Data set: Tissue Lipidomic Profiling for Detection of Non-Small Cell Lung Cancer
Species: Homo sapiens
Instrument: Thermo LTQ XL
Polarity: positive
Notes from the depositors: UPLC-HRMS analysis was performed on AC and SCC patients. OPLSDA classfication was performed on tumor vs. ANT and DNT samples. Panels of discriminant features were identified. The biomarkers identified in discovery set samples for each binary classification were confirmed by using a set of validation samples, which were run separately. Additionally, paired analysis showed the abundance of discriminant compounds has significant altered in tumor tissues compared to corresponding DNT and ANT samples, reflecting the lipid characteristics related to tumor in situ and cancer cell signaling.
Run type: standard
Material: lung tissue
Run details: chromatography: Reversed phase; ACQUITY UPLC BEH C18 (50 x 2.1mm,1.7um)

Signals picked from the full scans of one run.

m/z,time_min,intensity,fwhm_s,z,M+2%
150.1125,0.44,3.3e6,6,-,-
262.2013,0.44,5.2e5,6,-,-
192.1595,0.46,1.7e7,6,1,-
443.3956,0.46,1.6e7,8,1,4
494.3296,0.46,5.0e6,7,1,-
118.0865,0.46,4.5e6,7,1,-
202.1800,0.46,3.8e6,6,1,-
130.1591,0.46,3.3e6,7,1,-
388.2539,0.46,1.6e6,6,1,-
432.2803,0.46,1.5e6,7,1,-
139.0502,0.46,1.4e6,6,-,-
174.1488,0.46,1.4e6,8,-,-
476.3065,0.46,1.2e6,6,1,-
239.1488,0.46,1.2e6,7,-,-
344.2279,0.46,1.2e6,7,-,-
185.1648,0.46,9.8e5,7,-,-
121.0399,0.46,9.4e5,6,-,-
520.3328,0.46,8.8e5,6,1,-
283.1750,0.46,8.6e5,7,-,-
401.2645,0.46,8.1e5,6,-,-
564.3588,0.46,6.4e5,6,-,-
608.3849,0.46,5.1e5,6,-,-
218.2116,0.48,6.4e7,6,1,1
262.2377,0.48,2.2e7,7,1,1
306.2637,0.48,5.0e6,6,1,-
303.2390,0.48,2.6e6,4,-,-
149.1285,0.48,1.0e6,7,-,-
123.0555,0.48,9.8e5,8,-,-
316.2707,0.48,9.0e5,5,-,-
350.2899,0.48,8.4e5,6,-,-
214.1411,0.48,7.5e5,5,-,-
104.1074,0.48,7.1e5,7,-,-
341.2797,0.48,6.1e5,6,-,-
215.1253,0.48,6.0e5,6,-,-
457.2770,0.48,6.0e5,9,1,-
181.0258,0.48,5.9e5,5,-,-
172.1331,0.48,5.7e5,11,-,-
295.2744,0.48,5.4e5,6,-,-
206.1387,0.48,5.2e5,6,-,-
300.2016,0.48,5.1e5,8,-,-
226.1801,0.50,4.2e7,7,1,-
244.1907,0.50,1.6e7,7,1,-
266.1725,0.50,8.4e6,6,1,-
198.1851,0.50,3.9e6,7,1,-
180.1746,0.50,3.6e6,6,1,-
128.1071,0.50,2.9e6,7,-,-
286.2375,0.50,2.6e6,7,-,-
212.1644,0.50,2.3e6,6,1,-
289.2483,0.50,2.3e6,7,1,-
268.2271,0.50,2.1e6,6,-,-
530.4277,0.50,1.6e6,4,-,-
439.3530,0.50,1.4e6,7,-,-
287.2435,0.50,1.4e6,6,-,-
174.1852,0.50,1.3e6,7,-,-
234.2062,0.50,1.2e6,7,-,-
282.1467,0.50,1.2e6,6,-,-
227.2116,0.50,1.0e6,9,-,-
230.1749,0.50,1.0e6,8,-,-
163.1480,0.50,1.0e6,7,-,-
195.1379,0.50,9.3e5,6,-,-
113.0964,0.50,9.1e5,7,-,-
181.1586,0.50,8.7e5,7,-,-
184.1332,0.50,7.7e5,8,-,-
284.2196,0.50,6.8e5,5,-,-
158.1175,0.50,6.6e5,7,-,-
257.2222,0.50,6.3e5,7,-,-
210.1850,0.50,5.9e5,8,-,-
357.2743,0.50,5.4e5,8,-,-
198.1488,0.50,5.3e5,7,-,-
252.1570,0.50,5.3e5,6,-,-
246.2427,0.52,3.4e7,7,1,1
228.1957,0.52,1.7e7,7,1,-
453.3685,0.52,8.9e6,7,1,-
216.1594,0.52,6.3e6,7,1,-
250.1776,0.52,5.5e6,7,1,-
243.2067,0.52,4.8e6,7,1,-
170.1175,0.52,2.3e6,7,-,-
370.3174,0.52,2.1e6,5,-,-
191.1277,0.52,1.8e6,6,-,-
193.1587,0.52,1.6e6,7,-,-
272.2219,0.52,1.5e6,7,-,-
266.1518,0.52,1.4e6,6,-,-
273.2534,0.52,1.3e6,7,-,-
175.1481,0.52,1.3e6,7,-,-
225.1960,0.52,1.2e6,9,-,-
211.1692,0.52,1.1e6,7,-,-
514.4329,0.52,9.8e5,6,-,-
214.1800,0.52,9.8e5,8,-,-
208.1695,0.52,9.6e5,7,-,-
240.1957,0.52,9.3e5,8,-,-
202.2164,0.52,9.3e5,7,-,-
493.3615,0.52,9.2e5,7,-,-
297.2534,0.52,8.8e5,6,-,-
157.1699,0.52,7.1e5,9,-,-
347.3015,0.52,7.1e5,7,-,-
101.0602,0.52,6.6e5,7,-,-
209.1535,0.52,6.3e5,7,-,-
441.3687,0.52,6.0e5,9,-,-
378.3211,0.52,5.3e5,9,-,-
468.3908,0.52,5.1e5,6,-,-
